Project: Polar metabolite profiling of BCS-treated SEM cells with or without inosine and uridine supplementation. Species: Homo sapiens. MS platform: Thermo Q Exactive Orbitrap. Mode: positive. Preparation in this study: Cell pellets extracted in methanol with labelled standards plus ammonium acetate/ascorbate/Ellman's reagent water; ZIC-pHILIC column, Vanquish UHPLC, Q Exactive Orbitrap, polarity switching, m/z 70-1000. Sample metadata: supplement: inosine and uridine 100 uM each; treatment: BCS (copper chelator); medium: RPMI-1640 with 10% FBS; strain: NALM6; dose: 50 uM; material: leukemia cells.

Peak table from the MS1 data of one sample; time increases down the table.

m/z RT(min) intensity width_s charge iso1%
242.066 11.16 9.6e4 25 - -
202.071 11.16 7.4e4 15 - -
430.088 11.16 7.0e4 14 - -
143.045 11.16 5.7e4 20 - -
368.315 11.16 5.5e4 16 - -
300.068 11.18 1.5e5 12 - -
306.129 11.18 1.1e5 11 - -
117.113 11.18 9.5e4 19 - -
186.124 11.18 7.1e4 33 - -
101.023 11.18 6.5e4 7 - -
152.034 11.18 6.3e4 29 - -
285.069 11.18 6.2e4 8 - -
76.039 11.18 6.1e4 35 - -
166.050 11.18 5.2e4 6 - -
340.028 11.20 1.0e5 40 - -
455.102 11.20 7.5e4 51 - -
455.021 11.20 6.9e4 12 - -
435.219 11.20 6.6e4 102 - -
155.082 11.20 5.6e4 14 - -
758.567 11.20 5.2e4 33 - -
249.072 11.22 5.6e5 14 - -
427.087 11.22 5.2e5 19 - -
433.039 11.22 3.2e5 15 1 17
432.042 11.22 8.0e4 12 - -
184.061 11.22 7.2e4 15 - -
271.053 11.22 6.6e4 7 - -
254.084 11.22 6.2e4 19 - -
415.028 11.22 6.0e4 14 - -
340.348 11.22 5.7e4 13 - -
410.073 11.24 8.7e5 27 1 16
245.077 11.24 6.6e5 13 1 12
409.077 11.24 2.3e5 25 - -
188.116 11.24 1.0e5 16 - -
196.060 11.24 5.5e4 36 - -
259.021 11.26 2.2e5 15 - -
705.938 11.28 2.9e5 46 - -
411.113 11.28 1.4e5 21 - -
142.939 11.28 1.3e5 18 - -
277.032 11.28 7.5e4 9 - -
442.099 11.28 6.9e4 8 - -
570.457 11.28 6.1e4 71 - -
280.100 11.28 6.1e4 38 - -
254.211 11.28 4.8e4 9 - -
312.092 11.30 4.0e5 19 1 14
277.055 11.30 2.3e5 20 - -
183.029 11.30 1.7e5 21 - -
375.223 11.30 9.2e4 13 - -
187.024 11.30 6.7e4 5 - -
274.055 11.32 1.7e5 16 - -
542.116 11.32 5.9e4 13 - -
228.232 11.32 5.3e4 11 - -
365.082 11.34 3.8e5 19 1 16
486.109 11.34 1.2e5 14 - -
72.044 11.34 6.4e4 28 - -
438.220 11.34 6.3e4 12 - -
191.066 11.34 5.6e4 18 - -
165.018 11.34 5.2e4 12 - -
466.013 11.35 9.6e4 18 - -
828.757 11.35 6.8e4 8 - -
716.982 11.35 6.5e4 8 - -
708.487 11.35 6.4e4 167 - -
364.098 11.37 6.7e5 14 1 15
528.941 11.37 1.4e5 11 - -
621.940 11.37 1.1e5 20 - -
968.942 11.37 7.2e4 11 - -
389.032 11.39 4.8e5 21 1 15
990.915 11.39 1.7e5 13 1 33
524.956 11.39 1.5e5 18 - -
525.971 11.39 1.1e5 13 - -
318.053 11.39 9.9e4 26 - -
698.970 11.39 8.7e4 12 - -
604.923 11.39 7.0e4 12 - -
183.102 11.39 6.7e4 40 - -
294.116 11.39 5.8e4 16 - -
746.604 11.39 5.4e4 12 - -
274.274 11.39 5.4e4 32 - -
523.972 11.41 7.6e5 15 - -
97.029 11.41 2.3e5 16 - -
356.082 11.41 2.3e5 51 - -
97.027 11.41 1.9e5 16 - -
528.926 11.41 1.5e5 19 - -
352.087 11.41 1.2e5 21 - -
564.997 11.41 1.1e5 18 - -
569.953 11.41 8.9e4 15 - -
522.932 11.41 7.8e4 13 - -
97.991 11.41 7.5e4 36 - -
568.094 11.41 7.4e4 16 - -
985.970 11.41 7.1e4 8 - -
331.007 11.41 6.9e4 14 - -
563.949 11.41 6.2e4 8 - -
147.080 11.41 5.3e4 11 - -
353.324 11.41 5.0e4 7 - -
310.008 11.43 3.5e5 16 - -
297.056 11.43 2.8e5 14 - -
289.980 11.43 8.9e4 14 - -
416.985 11.43 6.9e4 27 - -
470.113 11.43 5.9e4 14 - -
215.016 11.45 6.6e5 18 - -
292.982 11.45 2.5e5 14 - -
357.042 11.45 2.0e5 34 - -
